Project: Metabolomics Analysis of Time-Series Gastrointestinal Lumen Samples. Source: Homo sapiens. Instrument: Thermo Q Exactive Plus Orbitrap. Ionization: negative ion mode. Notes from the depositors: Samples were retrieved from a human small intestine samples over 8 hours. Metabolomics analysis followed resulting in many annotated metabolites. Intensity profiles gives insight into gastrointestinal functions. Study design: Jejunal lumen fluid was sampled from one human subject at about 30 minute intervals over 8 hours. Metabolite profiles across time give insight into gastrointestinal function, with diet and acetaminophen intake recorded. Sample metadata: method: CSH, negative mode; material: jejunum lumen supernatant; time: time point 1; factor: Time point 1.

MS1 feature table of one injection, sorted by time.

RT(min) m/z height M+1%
8.00 213.1329 1.6e5 -
8.01 135.0342 2.9e5 -
8.01 212.0403 1.1e5 -
8.01 404.9503 6.3e4 -
8.02 139.0054 3.4e5 -
8.02 176.9480 1.8e5 -
8.02 316.1032 1.5e5 -
8.02 159.9775 6.6e4 -
8.02 213.0152 5.6e4 -
8.02 298.1290 2.0e5 -
8.02 148.1116 1.7e5 -
8.02 218.9624 1.1e5 -
8.02 262.9263 5.9e4 -
8.03 549.5596 6.1e4 -
8.04 281.2477 1.8e5 -
8.04 450.3130 5.8e4 -
8.04 448.9958 5.9e4 -
8.04 446.2231 5.5e4 -
8.05 214.1269 6.1e4 -
8.06 212.9262 3.4e5 -
8.06 211.2263 3.3e5 -
8.06 213.1355 1.6e5 -
8.06 398.9859 1.3e5 -
8.06 196.0237 1.3e5 -
8.06 141.0468 1.2e5 -
8.06 256.0819 1.1e5 -
8.06 297.1520 5.7e4 -
8.07 212.0958 2.5e5 -
8.07 486.8983 7.2e4 -
8.08 305.0584 1.3e5 -
8.08 420.3217 6.3e4 -
8.08 135.0342 2.5e5 -
8.08 141.0218 1.1e5 -
8.08 215.0806 8.5e4 -
8.08 577.4128 6.8e4 -
8.08 138.0181 5.7e4 -
8.09 137.0260 1.8e5 -
8.09 325.1832 1.4e5 -
8.10 619.4599 1.6e5 -
8.10 413.0015 1.1e5 -
8.10 269.0876 1.1e5 -
8.10 159.9774 5.6e4 -
8.11 211.0660 6.7e4 -
8.12 336.9088 1.2e5 -
8.12 215.0810 1.1e5 -
8.12 146.0232 1.2e5 -
8.13 334.1060 1.4e5 -
8.13 226.0535 6.4e4 -
8.13 213.0145 6.2e4 -
8.14 482.3321 1.2e5 -
8.14 494.9195 1.1e5 -
8.14 448.9954 6.2e4 -
8.14 409.2434 6.2e4 -
8.14 119.0234 5.6e4 -
8.14 264.0156 6.8e4 -
8.15 393.2834 2.5e5 -
8.15 248.9962 6.3e4 -
8.16 227.2007 1.0e5 -
8.16 171.1013 1.3e5 -
8.17 383.1736 6.4e4 -
8.17 819.6382 5.9e4 -
8.17 212.9265 3.3e5 -
8.17 211.2258 3.2e5 -
8.18 176.9824 6.9e4 -
8.18 212.0959 2.1e5 -
8.18 494.9194 7.0e4 -
8.19 114.9347 5.6e4 -
8.20 215.0800 6.6e4 -
8.21 409.2433 6.1e4 -
8.21 212.9266 2.7e5 -
8.21 486.8986 5.5e4 -
8.22 262.9754 1.4e5 -
8.22 138.0181 1.2e5 -
8.22 286.1107 6.7e4 -
8.22 334.1056 6.7e4 -
8.22 263.0120 5.8e4 -
8.23 141.0217 1.2e5 -
8.23 157.0855 1.2e5 -
8.24 212.0497 2.4e5 -
8.24 212.0993 2.2e5 -
8.24 683.5813 1.2e5 -
8.24 213.0150 6.2e4 -
8.24 136.9896 6.0e4 -
8.24 157.0142 5.6e4 -
8.24 135.0338 2.8e5 -
8.25 116.9709 2.5e5 -
8.25 213.0213 1.5e5 -
8.25 374.8932 1.1e5 -
8.25 450.3133 6.6e4 -
8.25 119.0235 6.3e4 -
8.25 322.8929 5.6e4 -
8.25 819.6385 1.6e5 -
8.25 316.1032 1.5e5 -
8.25 486.8985 1.4e5 -
8.25 412.9163 1.3e5 -
8.25 440.9476 1.2e5 -
8.25 215.0810 1.1e5 -
8.25 146.9643 6.8e4 -
8.25 158.9702 6.6e4 -
8.25 384.9704 5.6e4 -
8.27 137.0260 2.1e5 -
8.27 140.9846 1.7e5 -
8.28 212.0960 2.9e5 -
8.29 139.0054 3.5e5 -
8.29 135.0342 2.4e5 -
8.29 287.9934 1.4e5 -
8.29 370.2427 1.2e5 -
8.29 345.0145 1.1e5 -
8.29 352.9769 1.2e5 -
8.29 418.9117 1.1e5 -
8.30 171.1376 1.7e5 -
8.31 577.4126 1.3e5 -
8.31 409.2434 6.2e4 -
8.31 242.9844 6.1e4 -
8.31 379.2672 1.2e5 -
8.31 297.9967 1.2e5 -
8.31 173.1168 1.0e5 -
8.32 181.0079 6.3e4 -
8.32 494.9193 6.1e4 -
8.32 218.9624 1.2e5 -
8.33 440.9966 1.7e5 -
8.33 370.8674 1.2e5 -
8.34 439.2825 1.3e5 -
8.34 412.9655 6.2e4 -
8.34 284.2668 1.6e5 -
8.34 213.0225 1.4e5 -
8.34 277.0275 5.6e4 -
8.35 316.9831 1.6e5 -
8.35 232.9783 1.4e5 -
8.35 288.0297 6.3e4 -
8.36 292.8905 1.8e5 -
8.36 522.9993 1.1e5 -
8.36 256.0818 6.4e4 -
8.36 348.9646 5.8e4 -
8.38 186.1124 6.4e4 -
8.38 135.0342 2.4e5 -
8.38 141.0454 1.6e5 -
8.38 394.2615 1.2e5 -
8.38 138.0181 6.9e4 -
8.39 286.1105 1.1e5 -
8.39 215.0810 1.1e5 -
8.39 322.8929 5.9e4 -
8.39 486.8986 7.2e4 -
8.39 383.1736 6.1e4 -
8.39 420.3215 5.5e4 -
8.40 212.0993 2.1e5 -
8.40 129.0905 6.8e4 -
8.40 359.1522 6.4e4 -
8.41 213.0206 1.6e5 -
8.41 129.0540 5.5e4 -
8.42 220.9947 9.2e4 -
8.42 196.0237 6.1e4 -
8.42 172.9526 5.9e4 -
8.42 216.9957 6.4e4 -
8.43 146.9643 1.2e5 -
8.43 508.9347 6.5e4 -
8.43 819.6370 6.0e4 -
8.43 217.0063 6.0e4 -
8.44 137.0259 1.7e5 -
8.44 316.1031 1.6e5 -
8.44 218.9624 6.9e4 -
8.44 214.1267 6.0e4 -
8.45 412.9656 1.2e5 -
8.45 226.0535 7.1e4 -
8.46 139.0054 3.6e5 -
8.46 336.9088 1.5e5 -
8.46 292.9451 5.8e4 -
8.46 482.3312 6.1e4 -
8.46 214.0130 5.5e4 -
8.47 212.0516 2.5e5 -
8.47 413.0016 5.9e4 -
8.48 211.2261 3.3e5 -
8.48 212.9262 3.2e5 -
8.49 212.0480 1.7e5 -
8.49 156.9795 1.5e5 -
8.49 227.2007 7.0e4 -
8.49 129.0906 6.2e4 -
8.50 394.2615 1.1e5 -
8.50 215.0807 8.3e4 -
8.50 330.9138 6.7e4 -
8.50 135.0343 2.6e5 -
8.50 129.0541 6.4e4 -
8.50 470.2666 6.3e4 -
8.52 494.9192 1.3e5 -
8.52 157.0855 1.1e5 -
8.52 126.0909 1.0e5 -
8.52 159.9775 5.6e4 -
8.52 234.9806 7.3e4 -
8.52 277.0275 6.4e4 -
8.53 211.0658 9.6e4 -
8.54 330.9989 2.1e5 -
8.54 270.9741 6.3e4 -
8.55 418.9660 1.2e5 -
8.55 215.0669 7.5e4 -
8.55 213.0157 5.9e4 -
8.55 159.1012 6.5e4 -
8.55 508.9838 6.1e4 -
8.56 256.2353 1.6e5 -
8.57 137.0259 2.1e5 -
8.57 220.9948 1.2e5 -
